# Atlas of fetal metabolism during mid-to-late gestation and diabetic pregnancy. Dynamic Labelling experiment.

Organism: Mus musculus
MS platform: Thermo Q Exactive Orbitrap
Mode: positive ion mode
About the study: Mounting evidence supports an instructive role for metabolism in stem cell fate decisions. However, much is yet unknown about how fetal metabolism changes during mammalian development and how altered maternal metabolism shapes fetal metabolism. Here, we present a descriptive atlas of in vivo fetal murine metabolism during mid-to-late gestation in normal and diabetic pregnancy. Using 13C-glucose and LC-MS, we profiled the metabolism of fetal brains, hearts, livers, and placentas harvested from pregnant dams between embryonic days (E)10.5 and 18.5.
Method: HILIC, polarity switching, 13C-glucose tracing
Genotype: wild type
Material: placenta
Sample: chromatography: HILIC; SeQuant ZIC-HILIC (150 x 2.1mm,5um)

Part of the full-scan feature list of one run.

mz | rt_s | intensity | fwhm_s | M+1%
497.855 | 928 | 6.1e3 | 14 | -
939.747 | 928 | 5.9e3 | 17 | -
136.087 | 928 | 5.3e3 | 142 | -
126.103 | 928 | 5.2e3 | 44 | -
94.065 | 928 | 4.9e3 | 321 | -
129.091 | 928 | 4.6e3 | 40 | -
500.328 | 928 | 4.4e3 | 17 | -
73.196 | 928 | 3.7e3 | 13 | -
614.810 | 931 | 8.2e4 | 27 | 8
128.958 | 931 | 7.9e4 | 17 | -
166.975 | 931 | 7.2e4 | 17 | -
592.827 | 931 | 6.1e4 | 31 | -
720.774 | 931 | 5.0e4 | 27 | -
764.737 | 931 | 4.8e4 | 27 | -
405.199 | 931 | 4.3e4 | 189 | 22
316.188 | 931 | 3.7e4 | 31 | 18
128.960 | 931 | 3.6e4 | 17 | -
296.051 | 931 | 2.1e4 | 17 | -
928.757 | 931 | 2.0e4 | 27 | -
625.783 | 931 | 2.0e4 | 20 | -
740.783 | 931 | 2.0e4 | 20 | -
234.913 | 931 | 1.9e4 | 23 | -
824.765 | 931 | 1.7e4 | 20 | -
729.792 | 931 | 1.7e4 | 20 | -
844.774 | 931 | 1.6e4 | 23 | -
866.757 | 931 | 1.6e4 | 20 | -
793.765 | 931 | 1.5e4 | 20 | -
888.740 | 931 | 1.5e4 | 20 | -
632.846 | 931 | 1.3e4 | 31 | -
678.780 | 931 | 1.3e4 | 20 | -
813.773 | 931 | 1.2e4 | 20 | -
897.756 | 931 | 1.1e4 | 20 | -
950.737 | 931 | 1.0e4 | 23 | -
884.791 | 931 | 1.0e4 | 27 | -
380.899 | 931 | 9.3e3 | 23 | -
216.066 | 931 | 9.1e3 | 23 | -
846.746 | 931 | 8.8e3 | 17 | -
833.782 | 931 | 8.1e3 | 20 | -
753.746 | 931 | 7.4e3 | 20 | -
335.157 | 931 | 7.1e3 | 175 | -
250.177 | 931 | 7.1e3 | 47 | -
615.311 | 931 | 6.1e3 | 17 | 106
606.292 | 931 | 5.4e3 | 20 | -
236.081 | 931 | 5.3e3 | 17 | -
171.109 | 931 | 5.1e3 | 71 | -
277.179 | 931 | 4.0e3 | 33 | -
467.343 | 931 | 3.9e3 | 17 | -
318.899 | 934 | 1.2e5 | 20 | -
658.773 | 934 | 1.1e5 | 31 | 9
424.863 | 934 | 1.1e5 | 31 | 4
402.882 | 934 | 9.8e4 | 27 | -
530.828 | 934 | 9.3e4 | 31 | 4
592.801 | 934 | 9.2e4 | 34 | 7
208.938 | 934 | 8.3e4 | 17 | -
636.792 | 934 | 7.2e4 | 31 | -
508.846 | 934 | 6.9e4 | 31 | -
252.928 | 934 | 6.3e4 | 17 | -
296.917 | 934 | 5.0e4 | 17 | -
314.902 | 934 | 5.0e4 | 27 | -
698.792 | 934 | 4.9e4 | 27 | -
676.810 | 934 | 4.4e4 | 31 | -
499.827 | 934 | 4.1e4 | 27 | -
570.846 | 934 | 4.0e4 | 31 | -
804.757 | 934 | 3.9e4 | 27 | -
782.774 | 934 | 3.8e4 | 27 | -
486.863 | 934 | 3.6e4 | 27 | -
605.791 | 934 | 3.5e4 | 27 | -
466.841 | 934 | 3.5e4 | 27 | -
140.971 | 934 | 3.4e4 | 71 | -
742.756 | 934 | 3.3e4 | 27 | -
583.810 | 934 | 3.1e4 | 23 | -
667.792 | 934 | 2.9e4 | 23 | -
252.025 | 934 | 2.9e4 | 20 | -
656.801 | 934 | 2.9e4 | 20 | -
826.738 | 934 | 2.8e4 | 27 | -
358.892 | 934 | 2.8e4 | 27 | -
709.783 | 934 | 2.4e4 | 24 | -
194.115 | 934 | 2.3e4 | 20 | -
906.775 | 934 | 2.1e4 | 31 | -
760.792 | 934 | 2.1e4 | 27 | -
464.882 | 934 | 2.0e4 | 27 | -
477.845 | 934 | 2.0e4 | 23 | -
413.859 | 934 | 1.9e4 | 27 | -
711.756 | 934 | 1.9e4 | 20 | -
822.792 | 934 | 1.9e4 | 27 | -
738.809 | 934 | 1.9e4 | 24 | -
354.894 | 934 | 1.8e4 | 24 | -
256.058 | 934 | 1.7e4 | 20 | -
762.766 | 934 | 1.7e4 | 20 | -
634.819 | 934 | 1.7e4 | 23 | -
815.746 | 934 | 1.7e4 | 20 | -
751.774 | 934 | 1.7e4 | 20 | -
550.836 | 934 | 1.6e4 | 23 | -
625.800 | 934 | 1.6e4 | 23 | -
700.765 | 934 | 1.6e4 | 20 | -
716.828 | 934 | 1.5e4 | 24 | -
665.818 | 934 | 1.5e4 | 20 | -
771.784 | 934 | 1.5e4 | 20 | -
954.684 | 934 | 1.4e4 | 27 | -
848.718 | 934 | 1.4e4 | 20 | -
